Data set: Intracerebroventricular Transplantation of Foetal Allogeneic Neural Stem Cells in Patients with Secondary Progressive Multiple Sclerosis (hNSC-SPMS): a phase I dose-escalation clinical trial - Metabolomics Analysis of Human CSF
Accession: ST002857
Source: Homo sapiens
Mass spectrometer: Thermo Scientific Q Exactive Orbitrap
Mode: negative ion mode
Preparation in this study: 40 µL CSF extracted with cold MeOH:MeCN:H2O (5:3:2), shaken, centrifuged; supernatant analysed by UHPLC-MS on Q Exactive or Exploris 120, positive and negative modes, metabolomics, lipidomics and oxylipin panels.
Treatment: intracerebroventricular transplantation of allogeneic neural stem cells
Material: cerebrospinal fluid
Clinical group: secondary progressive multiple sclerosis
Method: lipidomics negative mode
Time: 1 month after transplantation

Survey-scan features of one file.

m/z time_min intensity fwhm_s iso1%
865.2158 2.56 3.1e5 5 -
499.0718 2.56 2.6e5 5 37
834.1912 2.56 2.5e5 3 -
612.1336 2.56 2.4e5 4 -
222.9378 2.56 2.0e5 3 -
431.0329 2.58 4.1e5 28 43
301.0055 2.58 3.5e5 17 26
166.0863 2.58 2.9e5 18 -
524.1120 2.58 2.4e5 11 -
833.1891 2.58 2.0e5 4 -
226.0068 2.58 1.6e5 15 -
745.3883 2.59 2.7e5 3 47
241.2169 2.59 2.5e5 35 -
734.0951 2.59 2.3e5 3 -
253.2170 2.59 2.3e5 7 -
343.0528 2.59 2.0e5 12 -
376.0424 2.59 1.7e5 15 -
365.2672 2.59 1.6e5 4 -
707.0767 2.59 1.6e5 4 -
507.0310 2.59 1.3e5 24 -
526.1344 2.59 1.3e5 6 -
283.2643 2.60 5.3e6 5 21
645.1304 2.60 5.2e5 5 44
648.1292 2.60 2.7e5 3 -
141.0158 2.60 2.5e5 27 -
228.9657 2.60 1.7e5 15 -
271.0130 2.60 1.2e5 14 -
447.1185 2.60 1.2e5 10 -
655.1593 2.61 3.7e5 4 66
371.0484 2.61 1.4e5 4 -
909.1867 2.63 1.3e5 7 -
387.0974 2.64 8.0e5 6 26
447.0642 2.65 1.6e6 27 -
507.0857 2.65 4.9e5 5 44
449.0612 2.65 4.6e5 14 21
141.0157 2.68 1.9e5 5 -
531.0466 2.68 1.7e5 5 -
449.0435 2.69 6.9e6 7 35
894.1564 2.69 1.5e5 4 84
1003.2147 2.69 1.5e5 4 70
579.0672 2.69 1.4e5 8 -
893.1558 2.69 1.4e5 9 -
511.0626 2.69 1.2e5 8 -
575.0697 2.69 7.8e5 6 49
602.0891 2.69 6.7e5 5 -
623.1256 2.69 2.4e5 5 57
655.1232 2.69 1.7e5 4 -
997.2585 2.70 2.0e5 11 -
453.0373 2.70 1.3e5 5 -
377.0036 2.72 1.6e6 7 28
695.3121 2.72 1.2e6 5 43
509.0641 2.72 5.8e5 7 39
304.9644 2.72 5.5e5 7 -
222.6794 2.72 4.8e5 7 -
223.3738 2.72 4.4e5 7 -
604.0862 2.72 3.5e5 5 56
347.0112 2.72 3.4e5 6 -
420.0509 2.72 2.2e5 4 -
437.0251 2.72 2.2e5 4 -
655.4222 2.72 2.0e5 5 -
615.1295 2.72 1.8e5 5 -
999.2579 2.72 1.8e5 18 68
571.1115 2.74 5.6e5 9 53
603.0872 2.74 5.2e5 5 -
312.0988 2.74 4.1e5 7 -
650.1077 2.74 3.8e5 4 -
1077.2540 2.74 2.9e5 4 -
536.1346 2.74 2.4e5 10 -
595.1562 2.74 1.6e5 8 46
223.0279 2.76 2.6e8 24 -
225.0249 2.76 2.8e7 24 3
297.0471 2.76 2.3e7 18 -
255.2328 2.76 1.3e7 8 16
298.0461 2.76 4.6e6 16 -
315.0751 2.76 4.1e6 23 -
299.0438 2.76 3.5e6 16 -
299.0265 2.76 2.3e6 44 -
311.0993 2.76 2.3e6 7 -
226.0242 2.76 2.2e6 24 12
242.0556 2.76 6.7e5 6 19
315.0583 2.76 5.2e5 10 -
395.0687 2.76 5.0e5 6 36
300.0432 2.76 4.8e5 10 -
581.1399 2.76 4.3e5 9 57
717.3571 2.76 4.2e5 8 58
719.1493 2.76 4.0e5 3 41
337.2362 2.76 2.3e5 8 -
221.0486 2.76 1.9e5 14 -
159.9446 2.76 1.7e5 23 -
301.0410 2.76 1.5e5 21 -
659.0265 2.76 1.4e5 12 -
357.0138 2.78 6.3e5 19 32
520.1033 2.78 3.2e5 6 -
736.0940 2.78 2.4e5 7 -
639.0324 2.78 2.2e5 7 -
389.2910 2.79 2.2e6 8 23
463.0603 2.79 9.9e5 7 36
635.0368 2.79 9.5e5 6 46
600.0608 2.79 9.2e5 10 -
601.0576 2.79 6.9e5 10 50
